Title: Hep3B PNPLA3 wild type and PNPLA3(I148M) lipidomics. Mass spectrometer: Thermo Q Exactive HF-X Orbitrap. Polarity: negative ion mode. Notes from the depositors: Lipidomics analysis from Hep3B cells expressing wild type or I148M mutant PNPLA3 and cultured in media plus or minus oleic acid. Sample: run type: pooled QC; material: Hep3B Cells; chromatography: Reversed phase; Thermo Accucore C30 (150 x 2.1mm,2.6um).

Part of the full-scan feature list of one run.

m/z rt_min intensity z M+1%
748.6129 12.05 6.2e4 - -
312.1719 12.05 5.3e4 - -
757.6463 12.06 3.1e5 1 64
825.6342 12.06 2.6e5 - -
481.3323 12.06 1.7e5 - -
934.5828 12.06 5.6e4 - -
908.5629 12.06 4.9e4 - -
244.9852 12.07 1.4e5 - -
608.5069 12.07 9.5e4 - -
583.4591 12.07 9.4e4 - -
782.4966 12.07 6.6e4 - -
233.9302 12.07 5.8e4 - -
239.1286 12.07 4.3e4 - -
511.4734 12.07 4.3e4 - -
861.5506 12.09 3.3e5 - -
214.4193 12.09 1.7e5 - -
735.5815 12.09 1.4e5 - -
846.5281 12.09 1.2e5 1 48
586.6267 12.09 1.0e5 - -
1275.7926 12.09 9.3e4 1 81
1290.0349 12.09 8.7e4 1 80
719.5863 12.09 8.4e4 - -
737.6786 12.09 8.3e4 1 66
578.4370 12.09 8.2e4 - -
882.4821 12.09 7.4e4 - -
752.9053 12.09 6.8e4 - -
786.5689 12.09 6.4e4 - -
650.8083 12.09 6.4e4 - -
426.4034 12.09 6.2e4 - -
297.1620 12.09 5.4e4 - -
212.9988 12.09 4.4e4 - -
696.4885 12.10 1.6e5 - -
888.4989 12.10 1.4e5 - -
697.4902 12.10 1.3e5 - -
868.5976 12.10 9.4e4 - -
241.9960 12.10 8.1e4 - -
816.5087 12.10 6.1e4 - -
866.5107 12.10 6.0e4 - -
509.4939 12.10 5.7e4 - -
583.7739 12.10 5.3e4 - -
862.5577 12.12 3.4e5 1 48
735.5194 12.12 1.5e5 1 39
934.6477 12.12 1.2e5 1 57
248.9526 12.12 6.7e4 - -
310.9308 12.12 6.1e4 - -
236.9297 12.12 4.7e4 - -
1525.1076 12.12 4.6e4 - -
762.6001 12.13 2.3e5 1 76
1122.7157 12.13 1.3e5 1 72
295.2277 12.13 4.6e4 - -
570.5105 12.15 1.6e5 - -
215.1286 12.15 4.4e4 - -
638.4979 12.16 8.8e4 - -
645.4493 12.16 6.2e4 - -
964.4846 12.18 6.8e4 - -
596.5266 12.18 4.9e4 - -
1038.4884 12.18 4.7e4 - -
212.9788 12.19 2.7e5 - -
902.5149 12.19 2.0e5 1 47
880.5321 12.19 1.5e5 1 58
896.4994 12.19 1.3e5 1 54
970.5011 12.19 8.7e4 1 41
967.5544 12.19 5.0e4 - -
859.5899 12.19 4.5e4 - -
484.9998 12.21 8.6e4 - -
248.9726 12.22 2.5e5 - -
762.5366 12.22 1.6e5 - -
795.6358 12.22 1.0e5 - -
407.1687 12.22 7.7e4 - -
930.6233 12.22 6.6e4 1 74
280.9830 12.22 5.4e4 - -
774.6393 12.22 4.1e4 - -
684.5574 12.22 3.9e4 - -
769.5728 12.23 1.3e5 - -
271.0159 12.23 9.5e4 - -
384.9352 12.23 4.9e4 - -
903.6053 12.23 4.0e4 - -
299.9190 12.25 1.5e5 - -
226.9781 12.26 2.6e5 - -
826.6352 12.26 1.4e5 - -
397.3683 12.26 5.5e4 - -
264.9344 12.26 4.9e4 - -
300.0964 12.28 9.5e4 - -
770.5755 12.28 7.7e4 - -
763.5378 12.28 5.3e4 - -
757.5572 12.28 4.8e4 - -
666.5101 12.28 4.6e4 - -
960.6622 12.28 4.5e4 - -
316.9476 12.28 4.2e4 - -
800.5471 12.29 2.6e5 - -
329.0325 12.29 1.1e5 - -
990.5662 12.29 4.8e4 - -
799.5499 12.31 2.6e5 - -
242.9433 12.31 1.8e5 - -
698.5136 12.31 9.7e4 1 44
661.4814 12.31 5.2e4 - -
720.5895 12.31 3.9e4 - -
864.5737 12.32 6.2e4 - -
964.5510 12.34 6.7e4 - -
991.5696 12.34 4.0e4 - -
724.5298 12.35 9.3e4 - -
690.5077 12.35 7.2e4 - -
806.6692 12.35 5.5e4 - -
910.5787 12.35 5.0e4 - -
898.5697 12.35 4.7e4 - -
695.4668 12.35 4.0e4 - -
812.5822 12.37 3.4e5 - -
911.5737 12.37 1.0e5 - -
625.5161 12.37 7.6e4 - -
788.5816 12.37 7.1e4 - -
1207.7673 12.37 5.9e4 - -
232.9312 12.37 4.0e4 - -
762.5663 12.38 2.6e5 1 52
946.5808 12.38 1.8e5 1 64
769.5458 12.38 8.5e4 - -
598.4976 12.38 5.9e4 - -
914.5354 12.40 2.1e5 - -
1614.1651 12.41 2.1e5 1 116
784.9270 12.43 3.6e5 - -
908.5201 12.43 3.3e5 - -
772.2705 12.43 3.2e5 - -
1509.1567 12.43 3.2e5 1 68
801.6143 12.43 2.6e5 - -
1639.1703 12.43 2.3e5 1 113
717.5279 12.43 1.9e5 - -
1589.1537 12.43 1.2e5 - -
795.5533 12.44 3.4e5 - -
940.5517 12.44 2.2e5 - -
1500.1023 12.44 2.0e5 - -
1606.1239 12.46 3.4e5 - -
1535.1720 12.46 2.9e5 1 105
201.4000 12.50 3.2e5 - -
809.5922 12.50 2.6e5 - -
1526.1112 12.50 2.5e5 - -
918.5548 12.56 3.4e5 - -
886.6102 12.57 3.6e5 - -
797.9258 12.57 3.6e5 - -
811.3108 12.57 3.4e5 - -
804.7645 12.58 3.0e5 - -
822.5661 12.58 2.8e5 - -
806.4942 12.60 3.0e5 - -
302.8319 12.60 2.3e5 - -
1659.1592 12.63 3.5e5 - -
207.8988 12.63 2.2e5 - -
944.5715 12.63 2.1e5 - -
838.5964 12.63 1.3e5 - -
824.6515 12.64 2.4e5 - -
207.9039 12.64 2.0e5 - -
798.6073 12.66 2.3e5 - -
963.6271 12.67 3.3e5 - -
847.5836 12.67 3.0e5 - -
649.5157 12.67 2.8e5 - -
207.6477 12.69 3.2e5 - -
207.6534 12.69 2.7e5 - -
747.6174 12.69 1.7e5 - -
749.5324 12.70 3.5e5 - -
832.0234 12.70 3.1e5 - -
1684.1697 12.70 1.8e5 - -
966.5657 12.70 1.8e5 - -
716.1695 12.71 2.7e5 - -
888.5759 12.71 2.5e5 - -
1649.1555 12.71 1.6e5 - -
710.9682 12.73 2.4e5 - -
722.1450 12.73 1.9e5 - -
914.5536 12.73 1.9e5 - -
961.5520 12.74 3.0e5 - -
838.6274 12.74 2.0e5 - -
302.8273 12.74 1.6e5 - -
214.4213 12.76 3.6e5 - -
755.5437 12.76 3.3e5 - -
1641.1876 12.76 2.8e5 - -
846.4796 12.76 2.5e5 - -
1570.1047 12.77 2.2e5 - -
1597.1204 12.77 1.9e5 - -
1508.0666 12.82 3.1e5 1 100
737.6728 12.83 3.4e5 - -
749.4859 12.83 3.1e5 - -
826.5018 12.83 3.0e5 - -
1640.1857 12.83 2.1e5 - -
1009.9066 12.83 2.0e5 - -
743.9270 12.84 3.1e5 - -
878.5137 12.84 2.9e5 - -
856.5281 12.84 2.8e5 1 59
281.2490 12.84 2.4e5 - -
425.4001 12.86 1.6e5 - -
922.5794 12.89 3.0e5 - -
1533.0746 12.89 2.4e5 - -
862.5597 12.89 2.4e5 - -
212.9787 12.89 1.9e5 - -
1484.0689 12.90 2.6e5 1 97
1044.8571 12.92 2.4e5 - -
850.5009 12.96 3.3e5 1 59
1030.8758 12.96 3.1e5 - -
1075.8866 12.96 2.2e5 - -
774.7909 12.96 1.4e5 - -
710.6511 12.97 2.0e5 - -
716.4879 12.97 1.8e5 - -
664.5147 12.99 2.3e5 - -
829.5358 12.99 1.8e5 - -
766.9506 13.00 3.0e5 - -
